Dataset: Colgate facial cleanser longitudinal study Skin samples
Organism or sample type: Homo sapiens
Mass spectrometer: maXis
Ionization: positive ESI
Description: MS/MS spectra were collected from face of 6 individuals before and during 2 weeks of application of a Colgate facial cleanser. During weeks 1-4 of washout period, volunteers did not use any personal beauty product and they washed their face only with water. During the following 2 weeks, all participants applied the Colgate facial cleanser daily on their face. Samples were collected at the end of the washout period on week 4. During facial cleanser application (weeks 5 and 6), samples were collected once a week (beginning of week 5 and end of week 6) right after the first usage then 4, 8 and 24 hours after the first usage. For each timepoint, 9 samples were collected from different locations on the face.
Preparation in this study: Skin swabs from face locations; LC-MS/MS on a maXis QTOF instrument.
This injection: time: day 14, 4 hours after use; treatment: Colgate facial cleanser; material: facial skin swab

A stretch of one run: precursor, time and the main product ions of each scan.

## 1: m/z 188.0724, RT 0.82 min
m/z: 188.071 146.063 143.123 171.108 132.109 124.955 142.121 114.966 128.073
INTENSITY: 100 26 10 7 6 6 5 4 4

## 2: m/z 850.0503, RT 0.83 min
m/z: 808.007 850.054 675.987 809.004 810.008 319.932 471.965 227.088 563.977 451.959 655.972 448.825 320.929 343.917
INTENSITY: 100 40 14 13 5 5 4 4 4 3 3 3 3 3

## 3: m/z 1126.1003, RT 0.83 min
m/z: 205.098 188.073 922.016 206.100 189.077 923.021 203.140 924.017 789.986
INTENSITY: 100 46 28 16 6 5 5 4 4

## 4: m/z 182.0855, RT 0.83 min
m/z: 131.979 159.973 97.972 147.046 158.973 165.091 141.966 167.083
INTENSITY: 100 68 61 61 49 44 40 36

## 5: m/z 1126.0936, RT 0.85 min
m/z: 205.098 188.072 922.009 206.104 923.015 189.072
INTENSITY: 100 42 19 10 5 5

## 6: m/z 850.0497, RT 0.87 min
m/z: 808.004 850.049 808.992 675.983 563.963 810.011 655.969 236.970 388.991 543.953 350.976 564.942 808.472 161.042
INTENSITY: 100 43 19 11 6 6 5 4 4 4 3 3 3 3

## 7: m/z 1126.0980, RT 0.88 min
m/z: 205.097 188.072 922.004 206.100 923.003 189.076 924.021
INTENSITY: 100 50 28 9 8 7 3

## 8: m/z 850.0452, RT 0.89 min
m/z: 807.999 850.053 809.005 675.983 319.925 563.975 359.945 810.009 543.963 431.953 274.985 320.937 452.946 695.994
INTENSITY: 100 55 22 14 10 8 6 5 5 4 4 4 4 4

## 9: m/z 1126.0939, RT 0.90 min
m/z: 205.098 188.073 922.013 206.101 923.007 203.137 132.083 207.103 189.076 789.970
INTENSITY: 100 48 30 13 9 4 4 4 4 3

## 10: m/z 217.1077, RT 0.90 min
m/z: 217.110 84.049 166.051 201.112 101.981 181.090 201.156
INTENSITY: 100 19 17 14 13 13 13

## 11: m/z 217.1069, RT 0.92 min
m/z: 217.105 184.086 116.184
INTENSITY: 100 18 4

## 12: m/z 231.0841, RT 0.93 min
m/z: 149.977 203.057 115.999 132.105 183.145
INTENSITY: 100 97 85 83 69

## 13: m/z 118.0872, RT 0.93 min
m/z: 118.088 117.045 117.064 118.070
INTENSITY: 100 21 16 14

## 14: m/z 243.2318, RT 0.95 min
m/z: 243.231 120.039 181.077 167.072 150.102 154.099 125.095 198.987 122.104
INTENSITY: 100 27 26 25 21 20 19 16 12

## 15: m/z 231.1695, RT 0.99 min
m/z: 231.169 207.074 206.195 118.944 121.099 208.971 212.060
INTENSITY: 100 20 19 18 14 13 11

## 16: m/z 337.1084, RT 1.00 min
m/z: 337.104 211.211 279.193 335.215 279.067 295.985 277.215 289.095 311.189
INTENSITY: 100 13 9 9 7 7 7 6 4

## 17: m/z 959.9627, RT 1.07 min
m/z: 959.964 957.977 518.193 440.790 299.927 301.164 733.328 731.236 754.569 622.948 631.108 467.108 825.968 417.977
INTENSITY: 100 34 30 21 20 20 18 18 18 16 15 14 13 13

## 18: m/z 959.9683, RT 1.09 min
m/z: 957.988 826.963 790.029 921.999 481.208 362.927 848.574 902.049 825.966 579.951 618.125 508.920 589.814 702.831
INTENSITY: 100 27 20 20 18 17 17 17 16 16 14 13 12 8

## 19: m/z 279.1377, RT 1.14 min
m/z: 116.067 136.073 76.052 205.087 121.062 235.114 109.069 220.087 213.117 277.058 262.107 221.044 263.229 209.997
INTENSITY: 100 72 62 62 57 52 51 47 46 45 44 42 42 28

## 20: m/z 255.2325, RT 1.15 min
m/z: 237.221 219.209 143.106 103.073 97.103 139.152 213.983 220.219 181.159 249.037 153.137 155.107 165.089 195.171
INTENSITY: 100 42 25 24 20 20 19 19 16 16 15 15 14 14

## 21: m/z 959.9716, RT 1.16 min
m/z: 959.972 957.982 424.482 656.154 822.065 545.967 205.097 657.993 620.045 355.928 345.939 902.042 958.065 489.920
INTENSITY: 100 44 20 20 18 16 16 15 15 14 14 14 14 13

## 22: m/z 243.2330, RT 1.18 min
m/z: 243.230 139.109 157.064 90.065 204.019 200.074 223.220 117.090 201.187 179.036 177.845 87.865
INTENSITY: 100 17 16 15 13 12 12 11 11 6 5 5

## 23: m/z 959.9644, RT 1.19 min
m/z: 959.970 957.999 395.208 825.978 714.950 311.048 532.084 565.916 789.991 152.070 425.012 642.040 691.115 941.492
INTENSITY: 100 83 20 20 19 17 17 17 16 16 15 14 14 14

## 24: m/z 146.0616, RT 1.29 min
m/z: 146.063 122.020 118.065 121.964
INTENSITY: 100 18 16 8

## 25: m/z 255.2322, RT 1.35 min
m/z: 237.220 219.211 255.231 181.161 121.105 167.137 185.155 168.129 95.089 238.039 215.195 135.115 239.162 221.218
INTENSITY: 100 97 83 54 45 42 41 37 36 34 33 32 30 29

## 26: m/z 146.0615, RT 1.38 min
m/z: 146.061 101.076 118.068
INTENSITY: 100 27 26

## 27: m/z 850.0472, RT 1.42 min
m/z: 808.002 850.044 675.985 809.010 412.936 319.941 564.987 471.974 227.926 472.956 431.958 655.963 694.009 299.923
INTENSITY: 100 36 18 18 6 5 5 5 5 5 5 5 5 5

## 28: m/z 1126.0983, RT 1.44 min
m/z: 205.098 188.071 922.011 206.101 189.077 923.016
INTENSITY: 100 40 22 16 4 4

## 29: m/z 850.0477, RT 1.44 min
m/z: 808.002 850.048 809.010 675.990 359.946 320.919 248.918 431.954 349.998 210.922 299.924 543.958 247.932 563.963
INTENSITY: 100 30 24 17 9 8 5 5 5 5 4 4 4 3

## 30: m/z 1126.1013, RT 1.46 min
m/z: 205.099 188.072 922.013 206.101 189.074 923.021
INTENSITY: 100 36 18 7 5 4
